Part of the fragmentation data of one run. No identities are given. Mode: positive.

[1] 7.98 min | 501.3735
110.070 : 8
135.072 : 8
158.966 : 6
226.952 : 11
230.984 : 6
301.109 : 6
313.167 : 6
313.273 : 11
313.918 : 7
361.193 : 7
369.149 : 6
433.321 : 7
437.237 : 7
455.273 : 6
499.214 : 7
499.307 : 9
499.352 : 7
501.374 : 100

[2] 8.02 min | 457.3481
97.025 : 5
158.958 : 4
166.997 : 5
199.105 : 4
222.999 : 5
239.236 : 4
265.959 : 4
291.186 : 5
342.651 : 5
367.170 : 7
376.326 : 5
388.696 : 5
422.226 : 5
424.146 : 5
454.219 : 4
454.346 : 5
455.306 : 7
457.349 : 100

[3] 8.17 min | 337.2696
126.094 : 10
137.062 : 8
144.110 : 9
211.029 : 6
228.860 : 6
229.924 : 8
277.190 : 11
293.215 : 8
319.301 : 7
332.813 : 7
335.174 : 5
335.249 : 11
337.272 : 100

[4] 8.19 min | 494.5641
132.075 : 6
133.101 : 6
165.055 : 7
184.034 : 7
186.102 : 7
209.041 : 6
293.109 : 7
300.205 : 6
333.209 : 7
374.298 : 6
379.127 : 6
420.972 : 7
427.190 : 6
443.229 : 8
460.246 : 7
491.274 : 8
492.816 : 8
494.566 : 100

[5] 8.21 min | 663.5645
109.064 : 9
131.082 : 8
177.083 : 10
181.102 : 8
217.156 : 8
229.155 : 10
309.112 : 8
331.186 : 13
336.286 : 10
346.228 : 9
359.235 : 12
389.255 : 8
406.247 : 9
477.706 : 11
502.248 : 8
661.371 : 20
661.471 : 15
663.567 : 100

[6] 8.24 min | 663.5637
129.988 : 9
133.083 : 8
144.091 : 8
162.146 : 8
189.052 : 7
217.162 : 8
247.204 : 8
272.241 : 7
329.170 : 12
344.770 : 8
494.553 : 8
525.278 : 11
559.251 : 8
626.345 : 8
661.321 : 8
661.385 : 13
661.544 : 14
663.563 : 100

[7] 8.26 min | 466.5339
171.114 : 3
239.104 : 3
242.279 : 3
265.230 : 4
270.324 : 4
301.182 : 3
313.163 : 3
350.097 : 4
449.701 : 4
452.229 : 4
463.228 : 3
463.279 : 7
463.377 : 4
463.777 : 4
464.277 : 4
464.304 : 6
464.514 : 3
466.534 : 100

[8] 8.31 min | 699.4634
123.077 : 6
149.132 : 6
185.131 : 7
240.244 : 6
273.105 : 6
283.153 : 6
362.922 : 6
385.201 : 6
430.907 : 17
443.219 : 16
497.320 : 14
497.366 : 8
505.389 : 6
695.410 : 8
696.377 : 7
697.390 : 6
697.455 : 6
699.462 : 100

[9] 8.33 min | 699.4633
128.041 : 4
185.079 : 5
185.140 : 4
220.938 : 4
247.130 : 4
259.187 : 4
299.195 : 6
377.181 : 4
425.148 : 4
430.913 : 11
443.222 : 14
444.227 : 5
475.322 : 6
497.310 : 8
517.391 : 4
695.458 : 5
697.465 : 6
699.464 : 100

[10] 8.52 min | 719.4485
91.054 : 5
145.036 : 5
147.081 : 6
175.060 : 5
226.950 : 6
230.123 : 6
261.103 : 10
338.897 : 6
369.305 : 6
371.218 : 34
372.220 : 6
423.823 : 7
455.234 : 6
485.323 : 6
543.292 : 6
645.421 : 7
716.427 : 11
719.449 : 100

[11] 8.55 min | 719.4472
175.147 : 5
195.131 : 5
226.958 : 6
244.134 : 5
245.052 : 5
252.868 : 5
261.106 : 6
345.205 : 9
347.194 : 5
371.218 : 24
372.222 : 5
378.902 : 5
476.236 : 5
512.302 : 5
579.682 : 6
716.362 : 6
717.413 : 8
719.447 : 100

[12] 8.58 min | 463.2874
182.081 : 88
220.178 : 57
225.093 : 71
226.954 : 58
227.170 : 57
237.181 : 60
311.141 : 62
311.173 : 80
371.776 : 69
389.215 : 57
391.153 : 65
402.800 : 66
403.155 : 69
424.237 : 92
426.749 : 80
429.806 : 68
460.797 : 100
461.263 : 69

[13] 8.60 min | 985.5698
147.079 : 5
221.137 : 5
237.175 : 7
277.176 : 6
295.202 : 6
338.674 : 5
387.149 : 6
389.106 : 5
466.532 : 5
494.557 : 5
555.328 : 6
567.362 : 6
581.333 : 6
659.356 : 6
879.938 : 5
982.604 : 6
983.592 : 6
985.572 : 100

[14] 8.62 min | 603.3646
109.027 : 7
151.059 : 7
161.096 : 7
179.075 : 10
248.219 : 7
253.154 : 7
291.183 : 7
311.159 : 23
315.193 : 100
316.197 : 30
317.198 : 10
336.322 : 7
533.148 : 7
600.382 : 8
600.871 : 7
601.344 : 9
601.382 : 9
603.363 : 78

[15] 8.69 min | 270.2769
145.017 : 6
157.099 : 8
158.961 : 7
191.113 : 8
201.042 : 6
201.074 : 7
203.065 : 6
232.205 : 6
237.086 : 8
255.188 : 8
270.278 : 100

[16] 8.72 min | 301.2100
115.113 : 5
115.137 : 5
134.093 : 6
143.084 : 5
176.149 : 5
184.882 : 6
204.132 : 7
225.254 : 4
240.233 : 6
257.249 : 14
258.249 : 12
264.242 : 6
276.269 : 7
299.205 : 4
299.236 : 7
301.209 : 100

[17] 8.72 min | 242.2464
114.039 : 5
151.985 : 6
162.970 : 7
166.904 : 5
179.107 : 5
188.103 : 5
208.159 : 5
210.110 : 5
224.174 : 7
224.232 : 8
226.107 : 5
242.246 : 100

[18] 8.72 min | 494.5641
161.098 : 5
173.132 : 6
195.076 : 6
217.103 : 5
240.781 : 6
242.285 : 7
257.092 : 6
263.204 : 6
306.050 : 6
319.186 : 6
336.099 : 5
337.275 : 5
368.212 : 6
464.234 : 6
471.497 : 7
476.858 : 7
480.241 : 6
494.562 : 100

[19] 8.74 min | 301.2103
110.111 : 5
113.060 : 6
171.135 : 5
173.161 : 5
184.890 : 5
189.002 : 5
202.189 : 6
209.188 : 4
221.151 : 4
238.216 : 6
240.237 : 9
257.245 : 15
258.248 : 36
259.255 : 6
276.255 : 6
283.166 : 5
299.164 : 6
301.211 : 100

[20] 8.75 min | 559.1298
161.098 : 7
184.087 : 8
223.059 : 6
223.124 : 8
243.133 : 6
248.134 : 6
291.129 : 7
300.073 : 6
301.210 : 100
302.177 : 8
302.212 : 10
313.209 : 6
331.195 : 7
491.123 : 6
491.264 : 7
556.400 : 7
557.348 : 10
559.122 : 21

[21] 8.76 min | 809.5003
148.924 : 4
149.133 : 5
313.269 : 8
335.181 : 4
371.221 : 4
382.242 : 4
497.307 : 8
498.308 : 5
546.337 : 5
553.260 : 19
554.258 : 8
629.479 : 7
648.465 : 5
685.476 : 4
710.414 : 5
806.508 : 9
807.500 : 7
809.502 : 100

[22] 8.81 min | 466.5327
91.049 : 2
149.023 : 3
210.081 : 2
239.134 : 3
242.280 : 3
271.142 : 2
326.341 : 2
335.294 : 2
367.201 : 2
393.858 : 3
394.767 : 2
429.265 : 3
442.474 : 2
463.281 : 3
463.772 : 5
464.302 : 3
464.370 : 2
466.532 : 100

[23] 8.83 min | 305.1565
129.068 : 7
145.103 : 9
162.988 : 7
170.111 : 8
184.882 : 8
186.138 : 8
220.929 : 6
243.171 : 7
271.172 : 10
285.183 : 7
303.105 : 13
303.147 : 9
303.222 : 6
305.157 : 100

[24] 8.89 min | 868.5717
129.055 : 10
200.162 : 14
226.947 : 22
309.140 : 12
319.176 : 10
323.053 : 9
354.127 : 9
367.144 : 9
424.082 : 9
451.844 : 9
488.340 : 9
583.391 : 11
681.432 : 9
864.515 : 17
865.339 : 9
865.480 : 9
865.538 : 10
868.577 : 100

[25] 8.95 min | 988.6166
191.104 : 22
239.233 : 14
273.195 : 15
313.274 : 24
314.273 : 17
339.183 : 15
363.090 : 20
437.187 : 15
555.450 : 14
659.361 : 14
785.423 : 17
865.491 : 50
905.509 : 24
919.542 : 19
947.533 : 100
948.529 : 54
975.549 : 33
976.599 : 18

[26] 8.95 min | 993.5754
313.272 : 9
430.917 : 4
619.034 : 5
659.360 : 14
660.348 : 8
660.396 : 5
731.384 : 5
831.527 : 5
865.495 : 11
906.538 : 6
923.535 : 6
947.525 : 32
948.527 : 25
949.538 : 5
976.552 : 8
990.526 : 5
991.587 : 5
993.576 : 100

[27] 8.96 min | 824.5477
113.058 : 7
120.042 : 8
134.095 : 8
145.055 : 9
226.949 : 11
267.139 : 7
289.176 : 8
297.191 : 8
313.274 : 19
314.273 : 8
409.249 : 8
497.296 : 10
556.923 : 7
702.868 : 7
726.406 : 7
821.586 : 8
822.494 : 14
824.548 : 100

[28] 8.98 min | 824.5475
105.071 : 12
111.044 : 11
147.115 : 11
159.114 : 10
167.069 : 11
193.118 : 10
195.098 : 10
200.161 : 11
201.163 : 10
203.113 : 10
226.949 : 18
245.118 : 13
353.255 : 10
391.221 : 11
513.899 : 12
683.356 : 11
820.450 : 11
824.548 : 100

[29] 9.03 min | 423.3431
127.149 : 5
166.077 : 6
169.151 : 6
176.112 : 6
226.951 : 6
278.918 : 6
288.919 : 10
296.210 : 5
299.071 : 5
305.163 : 7
314.277 : 5
321.152 : 7
337.114 : 7
345.246 : 6
421.221 : 11
421.253 : 6
421.294 : 7
423.343 : 100

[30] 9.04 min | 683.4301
165.093 : 11
169.060 : 9
234.235 : 10
258.226 : 9
265.119 : 10
286.178 : 11
287.172 : 11
332.917 : 8
350.242 : 9
402.080 : 9
495.295 : 9
504.762 : 10
538.191 : 9
592.023 : 9
610.352 : 10
680.469 : 11
681.051 : 10
683.435 : 100

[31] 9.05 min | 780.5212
151.078 : 3
155.077 : 4
183.068 : 3
226.950 : 4
269.094 : 3
287.148 : 4
297.198 : 4
359.216 : 3
377.315 : 3
381.277 : 4
423.233 : 4
423.340 : 12
467.528 : 4
647.702 : 4
672.394 : 4
677.208 : 4
778.404 : 3
780.521 : 100

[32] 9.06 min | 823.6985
189.092 : 4
200.957 : 3
216.092 : 3
226.949 : 5
231.135 : 3
244.127 : 3
267.152 : 4
314.100 : 3
331.238 : 4
409.248 : 3
417.117 : 3
423.342 : 100
423.436 : 4
423.496 : 3
424.344 : 39
425.349 : 10
645.395 : 3
647.480 : 3

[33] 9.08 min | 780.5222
226.949 : 8
281.144 : 5
311.907 : 5
348.282 : 5
352.788 : 5
359.888 : 5
381.071 : 5
405.721 : 6
422.174 : 6
423.345 : 22
424.343 : 7
430.917 : 5
475.286 : 5
606.446 : 5
749.541 : 5
768.100 : 5
778.477 : 8
780.519 : 100

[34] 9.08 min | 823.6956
129.068 : 7
183.117 : 9
186.102 : 7
213.130 : 7
220.084 : 7
346.891 : 7
406.728 : 7
415.205 : 7
423.342 : 100
424.343 : 23
425.344 : 11
435.341 : 7
443.153 : 7
457.254 : 7
495.571 : 7
569.342 : 7
626.833 : 7
758.406 : 7

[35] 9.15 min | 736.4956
109.099 : 4
165.051 : 3
179.142 : 4
187.111 : 4
195.098 : 3
201.166 : 3
205.086 : 4
226.952 : 3
250.120 : 4
313.272 : 5
417.252 : 4
441.333 : 3
463.223 : 4
541.819 : 4
557.419 : 5
558.324 : 4
604.409 : 5
736.494 : 100

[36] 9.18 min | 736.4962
139.033 : 7
200.949 : 7
211.066 : 9
226.950 : 12
244.928 : 8
245.152 : 7
313.170 : 8
383.215 : 9
427.071 : 8
459.039 : 7
463.373 : 7
466.537 : 7
575.359 : 8
645.785 : 7
664.430 : 7
671.848 : 9
695.437 : 8
736.492 : 100

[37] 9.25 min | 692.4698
200.163 : 6
215.102 : 5
226.949 : 13
247.120 : 5
257.099 : 5
281.110 : 6
333.213 : 5
371.280 : 5
373.241 : 5
387.243 : 5
418.196 : 5
459.282 : 9
469.796 : 6
487.905 : 5
524.325 : 5
689.421 : 7
690.515 : 5
692.469 : 100

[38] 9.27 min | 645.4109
153.047 : 7
196.128 : 6
205.200 : 5
232.172 : 6
277.133 : 7
306.904 : 6
313.065 : 6
330.175 : 6
360.149 : 6
388.219 : 6
424.065 : 6
464.286 : 8
471.199 : 6
506.342 : 6
611.471 : 6
643.361 : 10
643.537 : 7
645.411 : 100

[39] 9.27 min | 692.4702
189.098 : 9
194.101 : 9
224.995 : 10
226.950 : 12
287.136 : 10
305.174 : 8
329.253 : 9
333.220 : 9
391.220 : 9
466.536 : 8
524.242 : 9
529.391 : 10
559.392 : 8
671.461 : 8
676.365 : 9
689.368 : 10
690.468 : 10
692.469 : 100

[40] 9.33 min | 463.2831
149.948 : 36
158.963 : 100
159.114 : 37
242.290 : 39
243.298 : 46
268.100 : 42
287.240 : 37
305.289 : 44
373.079 : 38
381.107 : 38
385.236 : 49
386.242 : 53
389.137 : 37
389.231 : 44
393.207 : 41
394.325 : 54
461.150 : 37
461.283 : 55

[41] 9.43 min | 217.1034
213.980 : 8
215.126 : 10
217.104 : 100

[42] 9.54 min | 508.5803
171.057 : 7
173.009 : 8
194.145 : 8
204.924 : 8
210.145 : 8
255.286 : 7
285.293 : 7
357.182 : 7
379.922 : 7
438.419 : 9
471.098 : 13
475.303 : 11
475.368 : 8
492.403 : 7
505.818 : 8
506.352 : 12
506.526 : 7
508.581 : 100

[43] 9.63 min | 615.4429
137.059 : 5
211.035 : 5
274.202 : 4
283.146 : 5
297.157 : 5
318.235 : 6
415.275 : 4
433.176 : 5
451.823 : 5
481.198 : 4
526.337 : 5
549.154 : 4
551.362 : 4
585.332 : 5
602.537 : 4
613.339 : 28
613.491 : 4
615.443 : 100

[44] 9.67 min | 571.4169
128.062 : 3
140.141 : 3
183.114 : 3
219.078 : 3
227.221 : 3
296.153 : 3
345.151 : 3
375.300 : 3
413.152 : 3
417.242 : 3
430.904 : 4
446.701 : 3
540.822 : 3
553.467 : 3
565.396 : 3
568.424 : 4
569.312 : 31
571.417 : 100

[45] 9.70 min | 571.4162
133.085 : 8
142.936 : 10
163.097 : 7
242.920 : 8
243.127 : 7
263.182 : 10
388.246 : 7
392.765 : 6
507.337 : 7
529.427 : 7
542.416 : 7
555.233 : 7
562.852 : 8
567.849 : 9
568.400 : 8
569.312 : 35
569.748 : 8
571.414 : 100

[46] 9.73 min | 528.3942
188.099 : 8
203.104 : 9
210.122 : 9
213.901 : 8
226.950 : 18
266.957 : 11
332.893 : 9
346.872 : 8
391.902 : 8
393.207 : 8
395.710 : 10
486.337 : 10
488.380 : 9
521.362 : 11
525.284 : 39
525.604 : 9
526.295 : 23
528.394 : 100

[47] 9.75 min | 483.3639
165.012 : 5
210.116 : 5
289.092 : 5
293.133 : 5
327.212 : 6
346.913 : 5
393.203 : 6
409.289 : 5
446.310 : 5
457.390 : 5
463.412 : 5
465.522 : 5
469.434 : 5
480.493 : 5
480.549 : 41
481.260 : 21
481.556 : 44
483.365 : 100

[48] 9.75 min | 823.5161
153.071 : 3
226.950 : 4
231.187 : 3
238.166 : 3
249.179 : 5
294.156 : 3
349.191 : 7
381.168 : 4
415.286 : 3
482.770 : 3
495.580 : 3
497.312 : 7
498.308 : 4
567.278 : 10
577.213 : 4
687.602 : 3
820.473 : 3
823.516 : 100

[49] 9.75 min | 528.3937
111.043 : 18
147.119 : 15
257.105 : 15
265.175 : 15
267.110 : 20
310.163 : 14
335.159 : 17
361.154 : 20
389.859 : 14
403.164 : 17
446.402 : 17
494.424 : 16
507.759 : 15
525.290 : 100
525.611 : 16
525.820 : 19
526.287 : 37
528.399 : 65

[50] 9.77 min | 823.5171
226.949 : 1
243.073 : 2
249.179 : 2
277.178 : 4
313.275 : 2
331.181 : 1
349.197 : 6
350.199 : 3
497.305 : 6
498.311 : 3
499.302 : 2
567.275 : 13
568.277 : 4
569.283 : 3
590.437 : 2
591.446 : 2
661.456 : 1
823.516 : 100

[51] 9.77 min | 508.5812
103.041 : 8
176.001 : 7
179.003 : 8
204.036 : 7
215.090 : 7
218.990 : 7
256.295 : 11
263.124 : 7
282.316 : 7
333.136 : 7
373.213 : 7
379.166 : 8
379.666 : 8
448.811 : 7
464.513 : 7
501.285 : 7
506.346 : 10
508.579 : 100

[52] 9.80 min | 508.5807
121.063 : 8
211.063 : 7
227.060 : 7
276.153 : 8
288.922 : 7
325.117 : 7
358.263 : 8
380.951 : 7
433.366 : 6
465.376 : 7
467.332 : 7
485.248 : 7
492.543 : 7
500.363 : 7
506.336 : 8
506.404 : 9
507.059 : 7
508.582 : 100

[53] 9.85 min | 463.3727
124.071 : 44
133.079 : 66
145.101 : 42
196.131 : 52
199.077 : 46
210.116 : 70
210.154 : 59
214.253 : 54
223.121 : 59
257.172 : 63
377.335 : 54
394.230 : 44
406.379 : 54
415.267 : 46
428.219 : 47
445.201 : 48
461.370 : 62
463.374 : 100

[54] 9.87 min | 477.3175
144.976 : 18
167.056 : 18
191.137 : 17
219.170 : 20
252.132 : 22
270.985 : 18
274.176 : 17
299.016 : 16
331.261 : 16
366.199 : 17
461.285 : 17
462.354 : 17
474.215 : 22
474.476 : 16
475.213 : 17
475.297 : 31
475.483 : 18
477.317 : 100

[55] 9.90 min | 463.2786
140.138 : 76
141.125 : 89
142.127 : 59
226.946 : 56
231.148 : 68
237.061 : 83
242.280 : 67
250.182 : 62
269.242 : 86
271.116 : 79
329.177 : 100
336.804 : 62
391.260 : 62
425.209 : 65
461.269 : 51
461.330 : 62

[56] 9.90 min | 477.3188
109.112 : 55
129.990 : 49
166.053 : 63
196.072 : 62
242.282 : 62
256.297 : 78
270.981 : 63
308.210 : 62
329.098 : 60
439.007 : 56
441.262 : 62
443.355 : 66
474.354 : 53
474.458 : 100
475.095 : 51
475.233 : 81
475.292 : 52
475.452 : 52

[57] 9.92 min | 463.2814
99.119 : 71
134.088 : 73
175.073 : 78
276.157 : 65
325.067 : 98
329.227 : 81
347.169 : 59
355.124 : 86
377.215 : 83
377.273 : 78
378.864 : 94
380.446 : 100
389.420 : 86
403.212 : 95
441.208 : 62
460.447 : 63
461.177 : 70
461.272 : 62

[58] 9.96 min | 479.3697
97.063 : 3
111.004 : 6
113.003 : 3
118.963 : 3
215.116 : 3
279.184 : 3
307.221 : 15
308.231 : 28
309.238 : 5
337.232 : 7
338.232 : 4
349.234 : 37
350.235 : 10
441.291 : 4
459.282 : 4
461.361 : 10
477.314 : 42
479.368 : 100

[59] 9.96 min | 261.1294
188.959 : 8
221.216 : 7
222.934 : 7
223.050 : 8
241.050 : 7
245.891 : 5
259.090 : 6
259.283 : 9
261.130 : 100

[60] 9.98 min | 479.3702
107.053 : 4
111.003 : 6
133.085 : 7
242.281 : 5
251.156 : 4
307.224 : 13
308.227 : 9
309.224 : 4
319.226 : 4
337.235 : 4
349.234 : 46
350.237 : 12
351.251 : 4
432.840 : 4
461.363 : 8
462.367 : 9
477.319 : 36
479.371 : 100

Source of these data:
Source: Cyanobacteria
Acquired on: maXis
Preparation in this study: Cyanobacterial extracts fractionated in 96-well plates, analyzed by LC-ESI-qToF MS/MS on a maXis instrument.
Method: LC-ESI-qToF MS/MS, maXis
Title: Cyanobacteria
